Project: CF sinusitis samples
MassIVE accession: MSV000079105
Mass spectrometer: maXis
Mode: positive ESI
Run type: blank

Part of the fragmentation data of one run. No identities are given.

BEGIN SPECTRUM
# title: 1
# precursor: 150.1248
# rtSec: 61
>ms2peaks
136.1047 | 1.00
135.1012 | 0.96
134.0971 | 0.64
117.0761 | 0.33
133.0730 | 0.31
134.9415 | 0.31
100.9281 | 0.27
119.0670 | 0.27
116.9275 | 0.26
132.9675 | 0.25
120.0775 | 0.24
84.9585 | 0.23
110.0548 | 0.19
142.8519 | 0.18
107.0688 | 0.17
END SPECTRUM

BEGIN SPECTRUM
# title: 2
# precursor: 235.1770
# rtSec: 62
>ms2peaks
198.9187 | 1.00
200.9197 | 0.84
195.9061 | 0.75
165.9027 | 0.74
180.9191 | 0.67
134.9421 | 0.65
146.1196 | 0.58
183.9089 | 0.54
182.9224 | 0.49
187.0230 | 0.47
98.9803 | 0.47
203.9310 | 0.47
143.0066 | 0.46
107.0833 | 0.42
139.0903 | 0.42
167.9130 | 0.42
176.9005 | 0.42
147.9779 | 0.40
149.0256 | 0.39
193.9112 | 0.39
109.1006 | 0.38
100.9881 | 0.37
END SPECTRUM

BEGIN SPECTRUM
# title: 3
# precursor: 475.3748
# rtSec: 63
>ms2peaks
207.0653 | 1.00
223.0608 | 0.69
133.0469 | 0.31
149.0417 | 0.28
225.0742 | 0.25
208.0669 | 0.22
224.0640 | 0.18
209.0619 | 0.18
473.3205 | 0.12
200.0572 | 0.10
226.0771 | 0.09
313.8609 | 0.08
167.0521 | 0.08
134.0482 | 0.07
227.0722 | 0.07
361.9406 | 0.06
407.4980 | 0.05
161.0073 | 0.05
271.8937 | 0.05
263.9100 | 0.05
394.8188 | 0.05
361.8043 | 0.05
END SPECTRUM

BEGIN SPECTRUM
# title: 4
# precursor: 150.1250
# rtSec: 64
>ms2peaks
134.0963 | 1.00
135.1008 | 0.66
136.1031 | 0.28
134.9391 | 0.22
150.1262 | 0.18
94.0747 | 0.17
120.9361 | 0.14
90.9717 | 0.14
116.9263 | 0.14
124.9699 | 0.13
138.9568 | 0.13
91.0572 | 0.13
136.0650 | 0.12
118.0601 | 0.11
132.9583 | 0.10
115.0478 | 0.10
136.9765 | 0.03
139.0550 | 0.03
END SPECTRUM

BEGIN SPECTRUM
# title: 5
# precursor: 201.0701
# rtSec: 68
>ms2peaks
140.9566 | 1.00
158.9666 | 0.72
122.9461 | 0.27
176.9735 | 0.27
120.9448 | 0.22
138.9588 | 0.20
148.9744 | 0.19
194.9046 | 0.16
91.0553 | 0.16
134.9407 | 0.16
160.9671 | 0.16
154.9431 | 0.15
132.9721 | 0.14
159.9700 | 0.14
154.9952 | 0.14
156.9692 | 0.14
97.9690 | 0.13
117.9299 | 0.13
115.9161 | 0.13
152.9504 | 0.13
194.9935 | 0.12
113.9596 | 0.12
END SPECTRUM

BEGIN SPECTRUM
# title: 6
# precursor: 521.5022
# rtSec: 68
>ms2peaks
498.4899 | 1.00
442.4772 | 0.93
424.4769 | 0.86
480.5077 | 0.82
507.4772 | 0.77
384.4247 | 0.68
341.4014 | 0.64
360.8434 | 0.60
473.2760 | 0.59
307.9062 | 0.59
386.4716 | 0.59
378.9542 | 0.57
424.4186 | 0.57
291.9362 | 0.55
368.4468 | 0.55
263.1605 | 0.52
383.8357 | 0.50
395.4705 | 0.50
437.9023 | 0.49
456.8136 | 0.49
480.4772 | 0.49
326.1246 | 0.48
END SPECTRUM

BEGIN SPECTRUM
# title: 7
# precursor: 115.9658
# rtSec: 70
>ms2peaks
88.9520 | 1.00
98.0045 | 0.57
110.9776 | 0.50
END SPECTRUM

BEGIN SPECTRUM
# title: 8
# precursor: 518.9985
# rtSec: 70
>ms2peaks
498.4823 | 1.00
442.4871 | 0.88
331.0018 | 0.69
498.5241 | 0.64
491.4890 | 0.61
480.4912 | 0.58
395.9783 | 0.56
323.9253 | 0.55
107.9644 | 0.54
424.4801 | 0.54
439.0191 | 0.54
380.9054 | 0.53
414.2589 | 0.52
432.8569 | 0.52
442.9876 | 0.52
480.4680 | 0.52
368.8757 | 0.50
447.3016 | 0.49
457.3412 | 0.49
409.4246 | 0.48
458.3419 | 0.47
454.7742 | 0.47
END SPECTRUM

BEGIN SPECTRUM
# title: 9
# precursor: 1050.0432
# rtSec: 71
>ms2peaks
129.0493 | 1.00
943.9680 | 0.21
1005.9611 | 0.19
868.5914 | 0.17
130.0508 | 0.15
111.0487 | 0.13
849.6511 | 0.13
842.8370 | 0.12
132.9766 | 0.09
925.1269 | 0.09
757.7417 | 0.09
698.4946 | 0.08
1015.9060 | 0.07
692.5375 | 0.06
708.7834 | 0.06
945.0084 | 0.05
1024.9907 | 0.05
1006.9628 | 0.04
698.1370 | 0.03
698.6523 | 0.02
END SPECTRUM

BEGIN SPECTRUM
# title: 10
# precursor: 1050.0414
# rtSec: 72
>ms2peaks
129.0495 | 1.00
1006.0031 | 0.17
130.1565 | 0.15
943.9840 | 0.11
855.2175 | 0.11
1005.9261 | 0.11
193.0862 | 0.10
125.1502 | 0.10
484.2799 | 0.09
384.1828 | 0.09
841.7280 | 0.09
130.0508 | 0.09
653.9167 | 0.08
896.1924 | 0.08
127.0677 | 0.08
868.1046 | 0.08
872.7842 | 0.08
1006.9628 | 0.08
945.9324 | 0.07
695.7726 | 0.07
429.2498 | 0.06
945.0267 | 0.06
END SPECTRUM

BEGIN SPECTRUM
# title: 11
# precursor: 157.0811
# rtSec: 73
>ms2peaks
116.9294 | 1.00
142.9836 | 0.43
134.9384 | 0.38
89.9364 | 0.27
97.9572 | 0.26
134.9068 | 0.26
125.9686 | 0.25
134.9784 | 0.25
146.9677 | 0.24
115.9654 | 0.24
133.9783 | 0.24
120.9381 | 0.22
122.9491 | 0.22
101.9523 | 0.22
114.9667 | 0.20
143.9793 | 0.20
148.9454 | 0.20
140.9554 | 0.19
150.9535 | 0.19
100.9701 | 0.18
106.9618 | 0.17
113.9724 | 0.16
END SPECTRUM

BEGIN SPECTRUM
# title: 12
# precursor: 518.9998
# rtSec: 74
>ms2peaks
442.4750 | 1.00
451.4890 | 0.85
431.1485 | 0.53
498.4891 | 0.42
507.9851 | 0.41
378.4584 | 0.39
360.8321 | 0.38
424.4842 | 0.38
451.9893 | 0.37
431.9382 | 0.37
311.8615 | 0.36
428.8323 | 0.36
433.4782 | 0.36
453.9131 | 0.36
223.0601 | 0.35
358.8689 | 0.35
442.9894 | 0.35
458.4911 | 0.34
498.9916 | 0.34
353.0005 | 0.34
273.0500 | 0.33
494.2593 | 0.33
END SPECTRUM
